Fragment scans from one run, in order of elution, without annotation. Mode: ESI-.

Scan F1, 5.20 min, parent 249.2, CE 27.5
151.1 / 6
205.1 / 100
229.1 / 4
230.6 / 3
231.3 / 12
247.1 / 2

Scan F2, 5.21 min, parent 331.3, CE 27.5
313.2 / 100
314.3 / 18
331.2 / 4

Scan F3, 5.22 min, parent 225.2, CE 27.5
207.2 / 7
208.2 / 1
225.2 / 100

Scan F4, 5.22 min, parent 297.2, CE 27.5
139.1 / 2
155.1 / 2
170.0 / 4
183.0 / 100
184.0 / 12
197.0 / 3
198.1 / 6
212.1 / 3
225.0 / 3
226.0 / 3
233.2 / 4
239.0 / 1
240.1 / 1
253.2 / 13
254.2 / 3
279.4 / 3
297.1 / 16

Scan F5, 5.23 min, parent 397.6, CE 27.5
287.1 / 6
324.2 / 7
325.2 / 6
335.3 / 8
339.4 / 6
340.3 / 3
341.3 / 7
352.3 / 11
353.1 / 20
354.2 / 3
355.1 / 10
356.1 / 4
365.6 / 4
369.1 / 100
370.1 / 21
379.3 / 9
380.3 / 11
395.2 / 5

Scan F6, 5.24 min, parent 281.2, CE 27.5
112.1 / 1
141.1 / 1
169.1 / 3
192.9 / 2
196.8 / 2
206.0 / 1
237.1 / 4
243.3 / 1
246.1 / 3
249.3 / 1
261.1 / 3
263.2 / 100
264.1 / 20
281.3 / 81

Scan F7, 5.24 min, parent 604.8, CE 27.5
240.8 / 19
331.4 / 100
332.3 / 33
333.2 / 22
343.4 / 14
353.2 / 16
514.4 / 26
535.7 / 16
559.3 / 34
560.3 / 31
561.3 / 18
572.3 / 21
573.2 / 15
582.1 / 17
586.6 / 31
587.6 / 34
588.3 / 15
605.0 / 20

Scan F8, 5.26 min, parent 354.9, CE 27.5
148.9 / 52
205.0 / 15
293.3 / 30
294.5 / 12
297.2 / 25
298.3 / 7
299.4 / 10
309.2 / 13
310.1 / 9
311.3 / 61
312.3 / 10
322.1 / 12
327.2 / 100
328.3 / 61
336.4 / 21
337.2 / 48
338.2 / 7
339.4 / 10

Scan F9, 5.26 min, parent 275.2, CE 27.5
177.1 / 14
231.2 / 100
257.2 / 6

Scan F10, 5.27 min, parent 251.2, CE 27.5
83.0 / 2
97.0 / 2
137.2 / 2
177.1 / 1
206.2 / 6
215.0 / 3
216.1 / 1
231.1 / 2
233.1 / 100
234.2 / 4
251.2 / 14

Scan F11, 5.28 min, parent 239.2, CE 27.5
83.1 / 1
124.9 / 1
197.2 / 1
206.9 / 1
221.1 / 21
222.2 / 2
223.2 / 1
239.2 / 100

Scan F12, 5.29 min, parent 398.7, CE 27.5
257.1 / 11
281.2 / 7
284.9 / 15
313.3 / 8
325.1 / 8
327.1 / 26
331.4 / 31
339.3 / 7
340.1 / 7
353.4 / 15
354.2 / 100
355.2 / 100
356.2 / 8
370.6 / 21
371.4 / 30
380.5 / 6
381.4 / 14
397.1 / 10

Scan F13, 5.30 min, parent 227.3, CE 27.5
209.2 / 3
227.2 / 100

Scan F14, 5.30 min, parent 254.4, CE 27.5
110.2 / 2
193.3 / 3
197.3 / 6
209.2 / 1
211.3 / 5
233.4 / 16
234.3 / 31
235.3 / 14
238.1 / 40
239.1 / 11
254.5 / 100

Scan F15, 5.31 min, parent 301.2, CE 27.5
203.1 / 5
257.2 / 100
283.1 / 3

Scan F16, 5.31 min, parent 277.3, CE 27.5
81.0 / 2
179.1 / 6
180.2 / 1
191.1 / 2
204.0 / 1
205.2 / 4
219.2 / 2
231.2 / 1
233.2 / 100
234.3 / 17
257.2 / 3
258.2 / 2
259.2 / 29
260.3 / 4
261.4 / 2
275.3 / 4

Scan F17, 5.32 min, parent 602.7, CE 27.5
203.2 / 2
257.2 / 30
258.3 / 7
277.2 / 81
278.3 / 14
279.4 / 2
301.2 / 100
302.2 / 12
303.3 / 2
317.3 / 2
323.3 / 2
433.4 / 6
500.5 / 2
501.6 / 3
544.4 / 2
546.2 / 2
565.4 / 2
583.6 / 3

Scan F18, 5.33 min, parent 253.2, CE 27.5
96.9 / 2
183.1 / 1
208.3 / 1
235.2 / 25
236.1 / 3
253.2 / 100

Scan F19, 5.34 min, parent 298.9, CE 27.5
138.9 / 5
167.3 / 4
183.2 / 7
197.2 / 8
225.1 / 11
227.3 / 8
237.5 / 4
253.2 / 100
254.3 / 5
255.3 / 12
263.2 / 4
267.1 / 4
271.2 / 5
280.0 / 41
281.2 / 97
282.9 / 13
284.1 / 4
297.1 / 6

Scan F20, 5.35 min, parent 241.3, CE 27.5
223.2 / 9
224.3 / 1
241.2 / 100

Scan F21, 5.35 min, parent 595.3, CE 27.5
223.0 / 3
240.9 / 39
242.0 / 3
279.2 / 100
280.2 / 15
315.0 / 38
316.1 / 3
333.1 / 2
415.3 / 75
416.3 / 8
433.3 / 1

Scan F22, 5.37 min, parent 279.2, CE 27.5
184.1 / 2
205.1 / 2
207.2 / 2
224.6 / 2
235.1 / 1
243.3 / 8
259.4 / 7
261.2 / 100
262.3 / 10
279.3 / 2

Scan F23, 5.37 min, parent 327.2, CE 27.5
191.1 / 9
229.1 / 3
249.3 / 2
283.3 / 100
284.3 / 2
309.2 / 1

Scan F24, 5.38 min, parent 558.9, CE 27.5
231.2 / 1
280.3 / 1
427.4 / 100
428.4 / 6
445.3 / 1
513.6 / 2
514.4 / 2
543.4 / 2
557.3 / 1

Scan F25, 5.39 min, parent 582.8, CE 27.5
279.2 / 100
280.3 / 13

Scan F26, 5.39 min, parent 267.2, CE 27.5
82.9 / 1
94.9 / 1
111.0 / 1
133.1 / 1
141.2 / 1
150.9 / 1
205.1 / 1
211.0 / 1
248.1 / 2
249.2 / 79
250.3 / 18
267.2 / 100

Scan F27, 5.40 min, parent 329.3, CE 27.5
231.2 / 7
251.3 / 2
285.2 / 100
286.3 / 11
311.2 / 5
312.4 / 2

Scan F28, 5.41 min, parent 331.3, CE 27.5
231.2 / 2
232.2 / 5
251.2 / 1
252.3 / 2
285.4 / 9
286.2 / 100
287.3 / 12
312.6 / 9
313.3 / 77
314.2 / 20
331.2 / 4

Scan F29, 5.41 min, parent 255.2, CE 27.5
227.2 / 1
237.3 / 15
238.4 / 4
255.2 / 100

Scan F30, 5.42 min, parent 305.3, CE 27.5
177.0 / 2
205.1 / 2
207.2 / 6
219.2 / 1
233.2 / 1
261.2 / 100
262.3 / 4
285.3 / 7
287.2 / 31
288.4 / 6
289.3 / 1
303.4 / 6

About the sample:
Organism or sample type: Rattus norvegicus
Mass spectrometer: Thermo Q Exactive Orbitrap
Method: negative mode, reversed phase C18-PFP
Material: brain tissue
Run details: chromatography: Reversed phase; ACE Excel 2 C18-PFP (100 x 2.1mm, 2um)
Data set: Cocaine administration and withdrawal
